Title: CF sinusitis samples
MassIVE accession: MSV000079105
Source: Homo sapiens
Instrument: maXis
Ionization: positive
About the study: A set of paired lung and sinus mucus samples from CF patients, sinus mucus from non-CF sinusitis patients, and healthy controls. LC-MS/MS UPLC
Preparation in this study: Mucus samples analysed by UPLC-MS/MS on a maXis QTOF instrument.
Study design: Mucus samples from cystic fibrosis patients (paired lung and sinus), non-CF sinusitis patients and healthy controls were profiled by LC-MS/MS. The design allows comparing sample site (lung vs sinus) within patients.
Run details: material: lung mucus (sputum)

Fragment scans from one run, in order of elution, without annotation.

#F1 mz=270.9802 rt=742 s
257.1007(18)
250.0716(38)
240.1237(42)
223.8455(42)
135.0048(100)
124.9535(49)

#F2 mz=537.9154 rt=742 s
535.6171(12)
535.3684(13)
534.7377(16)
534.2546(10)
520.5780(12)
478.5465(13)
475.3896(11)
464.5262(14)
435.8954(13)
380.8488(12)
367.1172(10)
332.9683(13)
283.3068(8)
283.2733(11)
282.3184(12)
282.2846(12)
271.1497(17)
271.1202(12)
270.3114(10)
270.1348(9)
266.9647(11)
265.9611(23)
257.9343(10)
249.9237(14)
243.9412(11)
242.9223(10)
242.0612(10)
236.9914(12)
226.9510(23)
200.9530(100)
197.9865(16)
162.9433(9)
161.1850(9)
158.9670(14)
130.9936(11)
129.9887(19)

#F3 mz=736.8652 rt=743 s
733.5434(17)
733.4194(21)
709.1597(16)
684.9069(21)
682.8459(18)
646.5225(27)
636.8934(16)
634.8157(16)
602.9734(20)
598.8607(23)
589.0247(16)
567.9119(20)
566.8864(25)
537.9733(18)
531.9800(16)
530.8698(21)
514.9285(15)
465.0926(17)
464.9094(32)
463.8745(22)
463.1546(15)
430.9391(27)
430.9070(18)
404.9409(24)
401.8590(19)
394.0894(16)
378.2898(16)
362.9335(34)
295.9461(18)
294.9432(42)
272.9814(23)
270.9809(21)
243.9443(17)
226.9551(100)
158.9637(21)
150.1324(19)

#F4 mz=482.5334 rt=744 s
482.5346(100)
480.5187(11)
480.4451(12)
465.5348(9)
464.5270(22)
444.3080(10)
435.2474(6)
414.2651(10)
413.2530(10)
396.4159(6)
372.1718(3)
371.1780(8)
347.1113(16)
346.9704(8)
338.3756(11)
287.3273(12)
282.3061(11)
276.9978(13)
272.2946(9)
258.2732(13)
257.0529(4)
256.8647(5)
255.2850(8)
254.2869(24)
240.2686(7)
230.2447(5)
226.9559(22)
226.2518(14)
213.2516(4)
208.9490(8)
199.0914(6)
196.2068(11)
181.0829(7)
158.9641(10)
137.0573(14)

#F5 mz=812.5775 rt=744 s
809.7562(8)
809.5934(16)
782.8065(7)
776.8099(8)
711.6687(9)
643.8635(8)
540.8915(14)
446.9094(8)
435.8954(8)
430.9122(11)
427.8595(9)
426.9584(7)
404.9132(14)
401.9465(16)
378.9171(8)
369.1945(8)
362.9259(16)
352.8972(9)
338.9579(7)
337.3586(8)
336.9300(12)
333.9464(7)
294.9395(7)
265.9638(33)
226.9523(24)
221.1559(7)
200.9547(16)
191.0284(7)
184.0776(31)
159.9694(9)
158.9641(8)
153.1418(9)
151.1343(17)
150.1292(100)
146.9839(8)
135.0052(7)

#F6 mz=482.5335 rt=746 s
482.5343(100)
467.2109(14)
466.5272(15)
465.5193(18)
464.5314(40)
441.3137(20)
439.2842(19)
436.2611(12)
413.2530(9)
409.2373(11)
395.1924(9)
367.4262(12)
359.9419(12)
345.1526(10)
344.3322(7)
341.1636(9)
315.1536(14)
298.9081(14)
295.1543(17)
282.3127(15)
267.9933(15)
258.8653(3)
258.2819(21)
256.9221(6)
256.2940(21)
254.2855(32)
245.1550(15)
240.2594(12)
230.2598(15)
226.2537(18)
200.9491(10)
162.9448(21)
144.0024(17)
141.9915(12)
140.9594(15)
129.9887(17)

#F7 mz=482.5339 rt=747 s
482.5287(100)
480.5455(12)
464.5115(22)
441.3012(16)
436.4897(11)
417.8495(9)
414.2733(18)
413.3258(6)
413.2611(11)
359.2437(23)
313.2768(14)
302.1546(15)
286.3228(13)
282.3169(17)
279.0818(23)
268.3029(24)
254.2883(15)
237.1140(19)
233.1194(5)
232.0662(20)
230.9368(18)
230.2628(28)
227.2558(20)
226.9518(13)
226.2638(23)
208.9490(14)
200.9575(18)
182.9489(14)
162.9458(18)
158.9655(23)
142.9369(21)
140.9641(23)
137.0667(22)

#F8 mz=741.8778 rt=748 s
739.5386(18)
721.4818(23)
702.8669(21)
681.4996(26)
640.8673(20)
573.1408(20)
570.8752(20)
539.6178(21)
535.3546(20)
499.3235(21)
472.9239(28)
469.9379(24)
430.9260(20)
423.2285(21)
404.9199(42)
401.9385(24)
383.4087(25)
381.3012(19)
362.9274(33)
336.9630(21)
336.9326(95)
326.8953(20)
285.1757(23)
268.9456(21)
265.9622(36)
226.9544(72)
208.9462(22)
200.9541(100)
193.1218(19)
184.0721(32)
177.1277(20)
164.0120(19)
158.9644(23)
135.0078(23)
129.9887(21)
106.9548(22)

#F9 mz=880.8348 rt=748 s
787.8762(25)
739.7876(23)
626.8531(28)
610.9020(30)
605.9204(22)
540.8966(47)
537.9245(28)
537.9126(33)
488.2721(21)
481.2176(22)
474.9483(23)
473.9024(23)
472.9127(41)
469.9286(34)
456.9523(23)
449.9682(21)
447.9104(26)
446.9254(21)
430.9158(37)
404.9171(48)
401.9424(30)
362.9301(62)
338.9763(21)
336.9296(100)
321.2490(25)
294.9438(24)
283.2766(21)
271.0547(27)
265.9715(27)
227.9613(26)
226.9527(60)
217.1022(27)
200.9536(50)
151.1314(27)
140.9594(22)
134.9962(27)

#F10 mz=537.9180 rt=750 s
536.3433(22)
535.3131(19)
534.2730(16)
520.5800(18)
480.8160(18)
479.5513(29)
440.2232(14)
434.9029(20)
405.9186(14)
353.1926(24)
333.9604(25)
315.9066(20)
298.9291(22)
287.3098(23)
283.3135(19)
282.3195(16)
280.3000(21)
270.2852(24)
268.9487(20)
265.9606(19)
242.9289(21)
237.1415(24)
226.9531(38)
221.9824(18)
216.9146(28)
200.9529(100)
199.1672(13)
198.9510(15)
197.9747(48)
184.1110(25)
158.9656(63)
132.9851(23)
132.1121(13)
129.9876(98)
128.9493(17)
123.0432(26)

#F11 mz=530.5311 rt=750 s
530.5267(100)
528.4148(18)
528.1998(12)
490.8613(10)
488.4744(15)
486.8790(17)
478.9109(18)
447.3041(16)
393.2996(19)
381.3073(14)
363.2950(22)
361.2117(11)
356.9276(18)
342.2783(13)
340.1755(13)
329.2455(23)
327.0392(21)
299.1249(23)
294.9438(15)
267.9672(16)
266.9680(21)
230.9247(14)
226.9522(55)
218.9211(23)
216.9292(26)
203.0251(9)
200.9547(20)
191.0284(19)
175.0783(19)
164.9206(11)
162.9438(24)
158.9641(51)
151.1339(19)
135.0066(20)
132.9874(17)
129.9893(24)

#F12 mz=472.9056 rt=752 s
471.3322(11)
471.2711(14)
471.2244(22)
347.2410(21)
340.1351(24)
330.8955(32)
272.0189(12)
266.9842(36)
265.9659(30)
226.9539(20)
223.1076(7)
200.9560(100)
198.9875(33)
172.1101(21)
158.9677(25)
152.0822(31)
136.9129(21)
135.0494(13)
135.0039(70)
132.9893(29)
129.9856(49)

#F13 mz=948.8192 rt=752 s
839.8591(31)
809.5977(33)
797.2945(28)
770.8788(28)
727.7712(29)
685.4486(30)
679.8573(31)
677.8832(34)
676.8939(41)
608.8751(44)
605.8748(30)
591.4957(45)
587.5427(29)
566.8958(55)
541.9038(29)
540.8976(100)
537.9133(48)
484.1952(32)
474.9287(31)
472.9746(42)
472.9011(45)
469.9309(42)
430.9191(31)
404.9208(28)
401.9436(47)
382.3144(41)
378.1543(29)
362.9381(32)
294.9454(44)
271.9959(39)
243.9381(33)
242.9309(30)
228.9570(44)
226.9508(39)
200.9547(36)
106.9486(33)

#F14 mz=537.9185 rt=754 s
535.6355(14)
535.4849(17)
535.4282(17)
535.3315(17)
533.5004(10)
527.9208(12)
520.5756(26)
509.5459(23)
462.3070(9)
434.8904(13)
432.2052(21)
403.8523(15)
401.9428(10)
399.3376(21)
370.2163(12)
336.9201(13)
331.1876(13)
328.3037(9)
298.9391(19)
294.9506(12)
286.3053(16)
283.3202(16)
283.2800(14)
282.3185(25)
266.9647(16)
265.9659(16)
239.9787(16)
226.9566(32)
217.0905(22)
200.9546(100)
198.9594(17)
197.9753(30)
169.0507(17)
158.9655(20)
130.9913(16)
129.9902(33)

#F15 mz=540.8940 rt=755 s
539.3405(7)
538.6010(29)
538.3242(8)
521.5793(11)
520.5896(12)
480.2794(6)
438.5003(11)
426.8762(4)
404.9208(7)
370.8867(10)
335.0925(7)
331.0101(3)
298.9149(9)
287.1148(7)
286.7776(5)
286.7440(3)
283.2833(13)
282.3127(10)
279.1882(7)
270.9841(13)
265.9674(11)
227.9631(11)
226.9567(17)
216.9292(9)
204.0018(3)
200.9557(100)
197.9795(11)
184.9788(13)
173.0775(12)
162.1465(7)
159.9705(12)
158.9591(9)
135.0041(21)
132.9897(12)
130.9936(9)
129.9895(14)

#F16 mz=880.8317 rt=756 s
838.8789(22)
814.9236(21)
814.8555(27)
766.7531(31)
743.8583(23)
742.8884(26)
678.9030(55)
676.8881(45)
673.9034(21)
634.8748(20)
610.9165(65)
608.8802(64)
605.8979(37)
582.9064(20)
566.8945(40)
542.9562(31)
540.8898(42)
537.9317(25)
513.9399(21)
498.8984(27)
474.9450(21)
474.9037(21)
473.9371(22)
472.8997(38)
469.9202(41)
430.9151(26)
417.2558(25)
406.2916(29)
381.3033(24)
362.9195(22)
294.9438(30)
270.9775(34)
243.9443(30)
226.9536(100)
217.1038(28)
200.9519(53)

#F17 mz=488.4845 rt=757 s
488.4832(18)
486.3473(21)
448.9471(15)
423.1671(15)
420.8613(6)
419.3113(28)
346.2701(26)
312.8824(22)
310.2057(25)
308.9136(9)
308.0537(20)
304.1748(6)
299.8585(13)
298.9209(15)
294.9472(26)
286.9968(19)
280.9067(19)
270.9826(22)
232.9341(35)
230.9263(18)
226.9532(17)
226.2189(24)
218.9653(21)
218.9198(15)
216.9272(59)
200.9547(16)
172.0370(28)
162.9407(16)
158.9670(100)
129.9855(15)
106.9486(24)
99.0922(25)
90.9765(18)

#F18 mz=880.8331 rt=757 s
835.8267(23)
785.8051(22)
776.8654(22)
743.5870(24)
702.8537(23)
608.8959(28)
604.8270(22)
566.8926(21)
556.8681(21)
544.8917(21)
540.9095(33)
537.9326(29)
498.8940(30)
474.9442(36)
472.9092(45)
469.9310(26)
430.9138(60)
406.9634(28)
404.9288(21)
401.9388(25)
363.9370(21)
362.9247(100)
353.0916(26)
338.9712(25)
336.9308(64)
334.9577(20)
333.9654(30)
333.9456(21)
294.9367(25)
270.9767(25)
265.9643(40)
247.1283(21)
226.9537(36)
217.1110(24)
200.9555(32)
134.9985(21)

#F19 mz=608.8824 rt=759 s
607.3747(11)
606.7079(9)
606.6606(13)
606.3877(14)
605.3900(9)
556.8352(8)
522.6071(10)
488.8351(8)
478.5320(10)
466.8582(10)
448.9345(12)
355.1514(9)
336.9306(43)
324.3312(9)
313.2240(8)
296.3399(9)
282.3181(38)
271.9860(11)
270.9783(23)
268.9591(10)
265.9643(22)
255.1261(8)
254.2939(11)
252.1057(9)
226.9565(37)
219.1037(9)
201.9575(11)
200.9535(100)
197.9754(10)
197.0803(13)
183.0620(11)
165.0919(14)
158.9642(15)
135.0078(8)
132.9897(24)
129.9888(10)

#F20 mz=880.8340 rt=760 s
878.5979(28)
876.5934(28)
838.8674(41)
803.7812(31)
794.5209(28)
744.9117(32)
741.8555(28)
734.7513(29)
728.5660(31)
678.9200(43)
676.8748(71)
673.8899(61)
610.9225(28)
608.8829(29)
605.8932(28)
566.9305(29)
542.9498(28)
540.8999(64)
537.9087(45)
474.9384(30)
473.7335(29)
472.9110(41)
469.9135(31)
431.9219(27)
430.9180(42)
363.9287(29)
362.9251(48)
336.9348(27)
313.0303(33)
270.9859(38)
268.9650(33)
242.9320(32)
226.9522(100)
217.1091(37)
158.9656(31)
129.9933(37)

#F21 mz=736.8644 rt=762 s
734.8538(29)
734.5679(30)
733.5474(30)
733.3947(33)
705.8723(35)
679.3608(30)
670.6535(37)
670.6209(30)
626.9029(28)
566.9037(58)
538.6243(29)
531.8561(25)
515.9089(26)
498.8977(52)
495.3026(26)
474.9471(27)
466.2151(27)
465.2128(30)
464.1317(29)
462.8841(28)
431.9156(26)
423.2982(37)
412.3271(36)
409.9503(33)
382.3066(27)
381.3006(55)
362.9340(98)
319.2546(24)
294.9355(30)
270.9924(31)
256.9636(26)
242.9165(26)
227.9613(44)
226.9581(100)
158.9634(67)
129.9887(33)

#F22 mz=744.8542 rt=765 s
742.7027(24)
741.4395(26)
675.6317(24)
651.8849(25)
607.5415(27)
605.9070(28)
605.5623(82)
541.8994(40)
540.8939(37)
537.9271(24)
474.9469(25)
472.9091(77)
469.9236(72)
435.9162(27)
430.9167(43)
406.9569(35)
404.9176(100)
401.9347(59)
362.9288(41)
361.2646(26)
350.3632(24)
338.9726(30)
336.9308(87)
333.9499(24)
326.1077(25)
315.0052(26)
294.9457(26)
270.9806(25)
268.9454(28)
265.9615(27)
237.1415(23)
226.9515(65)
216.9292(23)
197.9753(25)
184.0712(33)
158.9632(50)

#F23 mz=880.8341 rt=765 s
787.8538(31)
747.5212(27)
746.9236(27)
744.8690(48)
720.2955(29)
678.8836(48)
654.8429(27)
650.8563(29)
648.5583(27)
647.8844(28)
610.8984(39)
609.9393(36)
608.8770(80)
605.9001(55)
582.8680(26)
570.8846(27)
567.9166(25)
540.8981(47)
531.5256(28)
498.9078(77)
472.9073(54)
469.9222(58)
457.0544(27)
431.9280(27)
430.9318(54)
404.9229(25)
401.9508(47)
352.9271(38)
270.9826(27)
265.9609(26)
256.9763(32)
227.9583(25)
226.9529(100)
158.9641(44)
135.0054(29)
107.9636(32)

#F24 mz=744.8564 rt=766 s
676.8657(26)
653.8909(29)
650.8461(26)
641.1545(22)
610.9211(26)
610.8867(31)
609.0091(32)
608.8685(26)
605.8846(25)
605.5392(38)
550.0139(25)
542.9283(24)
540.8892(54)
540.8436(23)
538.9338(22)
537.9077(60)
498.9061(33)
474.9482(62)
472.9032(100)
470.9276(22)
453.1612(24)
430.9160(48)
406.9513(45)
404.9229(50)
401.9356(73)
362.9345(46)
336.9334(95)
311.9326(25)
266.9647(23)
265.9678(61)
226.9529(88)
200.9538(59)
184.0754(30)
158.9652(26)
150.1324(21)
135.0008(26)

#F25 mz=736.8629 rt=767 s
720.8030(20)
702.8617(23)
666.4957(23)
592.8660(22)
560.3818(22)
539.6224(32)
538.5781(22)
519.0780(33)
502.8787(22)
498.9026(20)
466.8926(24)
434.9901(22)
430.9129(58)
417.9065(20)
409.1608(23)
400.9033(21)
395.9009(22)
381.3013(30)
377.0289(25)
364.9317(26)
362.9227(52)
339.1339(25)
299.2109(19)
294.9438(20)
270.9728(31)
265.9698(43)
257.9407(26)
242.9351(24)
226.9537(100)
218.9241(29)
184.0759(26)
158.9657(43)
135.0054(23)
123.0410(27)
103.0153(20)
90.9746(24)

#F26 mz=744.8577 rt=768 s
744.8629(21)
742.5562(32)
709.3901(47)
663.8779(18)
631.9008(18)
608.8988(19)
607.5513(16)
584.9214(19)
583.8774(24)
541.9689(17)
541.8901(16)
540.8974(52)
514.9556(16)
474.9358(39)
473.9099(16)
472.9030(100)
469.9188(39)
432.9171(19)
430.9180(77)
407.2228(26)
406.9493(18)
404.9221(44)
401.9439(17)
366.9152(18)
364.9355(16)
362.9244(59)
336.9282(42)
294.9476(22)
270.9895(20)
226.9528(83)
216.9175(16)
202.9656(22)
200.9564(21)
191.0284(18)
184.0786(23)
158.9666(53)

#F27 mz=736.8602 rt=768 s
735.3599(28)
733.5541(26)
702.8430(26)
665.3042(25)
634.8722(30)
634.8307(24)
624.8566(25)
619.9511(27)
604.4208(23)
576.8201(30)
566.9049(52)
537.0090(23)
500.9169(24)
498.9099(48)
491.8451(27)
474.9360(34)
465.2299(25)
464.5262(23)
434.8821(28)
432.9337(22)
430.9138(98)
411.0995(21)
401.9428(30)
363.9401(23)
362.9373(84)
362.9148(33)
343.2105(28)
328.9242(32)
295.9529(21)
294.9438(80)
270.9804(41)
242.9196(30)
226.9550(100)
198.9538(27)
158.9678(33)
90.9796(34)

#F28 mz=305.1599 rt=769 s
305.1626(100)
273.1393(39)
244.1184(55)
213.2429(40)
212.2352(68)
211.0601(21)
207.7569(19)
191.1082(50)
147.0756(26)
108.0443(32)
107.9719(42)
91.0563(42)

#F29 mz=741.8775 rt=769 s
739.6483(14)
702.4291(15)
701.1954(15)
662.8066(19)
642.1476(14)
607.1393(15)
582.9112(17)
578.9299(19)
540.9084(27)
536.3174(15)
505.1349(14)
472.9009(31)
469.9243(15)
447.9272(14)
438.1962(14)
430.9401(17)
404.9194(41)
401.9408(14)
362.9315(29)
336.9287(100)
333.9565(23)
328.9314(15)
294.9540(16)
270.9764(15)
268.9454(15)
266.9647(15)
265.9675(60)
260.9507(23)
227.9658(17)
226.9526(82)
200.9549(30)
197.9865(21)
184.0735(18)
158.9654(22)
150.1275(23)
146.9839(15)

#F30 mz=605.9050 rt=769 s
604.3621(8)
603.4839(7)
582.8583(7)
582.8103(8)
534.8481(8)
440.9124(7)
420.2981(7)
409.4628(7)
400.1692(7)
399.8548(7)
373.9477(8)
341.1599(7)
337.9511(6)
336.9295(8)
331.2492(7)
326.1437(9)
325.9173(11)
324.3563(7)
296.3304(7)
293.1725(7)
287.1620(9)
283.3284(8)
282.3186(11)
268.9650(7)
265.9634(26)
264.9719(10)
259.1311(7)
254.2844(6)
229.1076(9)
226.9553(51)
201.9603(8)
200.9544(100)
197.9774(9)
158.9654(30)
147.0032(9)
129.9913(16)

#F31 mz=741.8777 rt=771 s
738.5215(14)
734.8106(16)
713.6025(18)
696.6863(17)
637.8430(15)
634.8959(13)
604.9738(15)
602.3920(13)
573.1790(16)
472.9083(18)
469.9246(16)
466.8539(14)
466.2307(14)
439.8683(13)
437.1927(19)
431.1963(17)
430.9097(30)
404.9180(25)
401.9415(18)
381.2930(31)
375.9438(12)
364.9355(23)
362.9266(39)
336.9329(65)
268.9644(19)
265.9647(75)
243.9443(14)
227.9527(21)
226.9530(100)
201.9642(14)
200.9527(50)
189.1406(18)
184.0766(48)
181.0856(13)
158.9650(36)
150.1300(17)

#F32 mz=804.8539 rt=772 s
748.5077(44)
747.4886(31)
741.4124(29)
728.8453(35)
638.8636(30)
637.9083(33)
636.8029(34)
625.5084(32)
623.5190(41)
571.8932(29)
547.5382(29)
540.8714(27)
538.5920(27)
531.8745(27)
502.8831(28)
463.8938(33)
430.9012(50)
410.8574(31)
407.9581(32)
401.0017(32)
398.9241(31)
397.1810(34)
396.9351(30)
396.8825(29)
395.9167(28)
395.8851(38)
391.2814(35)
383.1632(30)
378.8977(28)
362.9044(28)
325.0735(28)
270.9760(51)
266.9745(33)
242.9165(27)
226.9543(100)
158.9650(54)

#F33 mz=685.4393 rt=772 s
685.4404(100)
683.6002(20)
625.5980(16)
625.3840(17)
615.5735(16)
615.5291(17)
574.6713(16)
540.8783(18)
504.8622(18)
504.0978(21)
481.1914(18)
465.2128(18)
458.2763(16)
446.9001(19)
415.2946(20)
413.9613(19)
402.1543(17)
401.1651(17)
397.1731(20)
394.8918(17)
393.9156(16)
382.1471(19)
368.1055(15)
357.9473(21)
345.1563(21)
345.1119(17)
328.9098(23)
324.0015(19)
299.9067(15)
294.9369(18)
265.9590(16)
226.9588(20)
179.0692(15)
161.1294(15)
158.9653(22)
151.1339(25)

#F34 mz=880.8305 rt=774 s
878.3502(43)
877.6543(35)
858.9473(40)
812.9194(35)
809.8808(35)
806.5653(32)
802.8844(34)
778.7969(31)
744.8440(72)
706.8456(38)
702.8596(33)
676.8688(49)
610.9201(100)
609.8805(43)
608.8801(95)
605.9094(64)
566.8922(55)
559.5200(33)
540.9151(86)
537.9056(35)
498.9177(31)
472.9014(44)
469.9275(36)
430.9099(87)
392.9563(44)
363.2533(35)
362.9301(78)
338.9543(42)
294.9506(38)
226.9552(90)
218.1092(34)
217.1100(35)
158.9616(32)
152.9818(39)
136.1107(32)
90.9746(33)

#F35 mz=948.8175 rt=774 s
880.9119(53)
815.5203(34)
783.8759(40)
747.5212(36)
702.8617(43)
676.8732(35)
634.9110(40)
613.5359(35)
613.1317(34)
608.8853(66)
604.6143(33)
591.0647(37)
566.8855(54)
542.9326(60)
542.8913(39)
540.9197(51)
540.8872(68)
537.9347(76)
498.9126(34)
474.9421(63)
472.9132(47)
469.9243(65)
443.9264(33)
437.1886(33)
430.9250(84)
424.0109(49)
406.9578(76)
338.9726(34)
279.9902(39)
265.9706(38)
257.9631(42)
243.9412(37)
226.9529(100)
200.9575(36)
129.9865(43)
127.0355(39)

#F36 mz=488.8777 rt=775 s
487.3728(82)
487.3375(39)
456.3994(40)
423.2122(38)
421.0287(35)
408.2516(58)
366.8885(42)
358.0377(29)
355.0989(30)
353.2636(41)
320.1788(30)
309.1760(33)
299.1903(34)
298.9322(43)
289.3278(28)
286.9866(34)
285.3303(32)
276.9273(49)
265.9581(28)
230.9289(82)
226.9569(100)
219.0979(51)
217.0787(30)
216.9281(44)
200.9516(38)
174.9414(48)
162.9407(40)
158.9624(84)
140.9570(50)
135.0054(34)
90.9803(48)

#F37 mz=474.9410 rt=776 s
473.3402(14)
473.2657(12)
473.1142(9)
472.3354(13)
472.2921(10)
469.7351(5)
398.8804(14)
379.9366(11)
379.0139(17)
339.0312(17)
337.0224(4)
336.9358(12)
333.1390(14)
330.8871(14)
305.1683(8)
301.2144(12)
295.1489(18)
285.1219(18)
285.0984(13)
270.9798(24)
268.9654(13)
265.9641(13)
243.9381(12)
226.9513(33)
207.1348(12)
206.0278(14)
204.0643(6)
201.0930(6)
200.9530(100)
158.9629(16)
151.1290(13)
150.1300(21)
136.0062(13)
135.0054(14)
107.9698(20)

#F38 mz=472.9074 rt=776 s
471.3225(16)
471.2719(15)
470.3478(29)
470.3176(18)
466.5143(5)
429.3180(28)
403.2006(29)
402.8370(33)
363.9591(4)
317.2096(18)
281.1436(20)
270.9794(27)
266.9777(15)
202.9940(22)
200.9533(71)
200.0304(28)
196.0730(7)
194.0661(20)
193.0914(25)
185.0411(17)
174.9519(18)
164.9231(34)
163.0398(16)
158.9641(25)
136.9176(18)
136.0016(31)
135.0052(100)
132.9667(32)
129.9818(21)
116.0546(20)

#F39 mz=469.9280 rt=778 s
467.3787(32)
467.3357(43)
467.2539(20)
434.2598(34)
429.2809(29)
422.8151(35)
401.3086(40)
383.1671(34)
338.9543(15)
335.2309(20)
327.0968(45)
326.0323(14)
268.9356(29)
265.9601(27)
242.9258(31)
220.9014(40)
209.0871(44)
200.9543(74)
198.9637(44)
191.0696(39)
159.0344(34)
158.9692(76)
130.9822(21)
129.9903(100)

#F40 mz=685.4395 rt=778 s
685.4345(100)
683.6574(24)
683.4077(23)
618.5397(22)
566.9021(39)
538.8229(24)
506.3344(19)
472.9065(27)
466.8625(22)
465.2102(22)
437.1802(29)
421.9071(25)
404.9328(19)
388.8994(28)
366.9097(24)
362.9271(30)
355.1327(25)
352.9009(23)
342.8640(19)
336.9311(29)
328.9820(20)
311.2968(32)
298.9196(24)
295.9495(21)
270.9874(38)
265.9609(24)
226.9517(53)
221.1174(23)
216.9263(19)
206.8914(23)
200.9517(20)
181.0882(27)
175.9537(24)
158.9629(53)
139.0754(32)
135.0031(28)
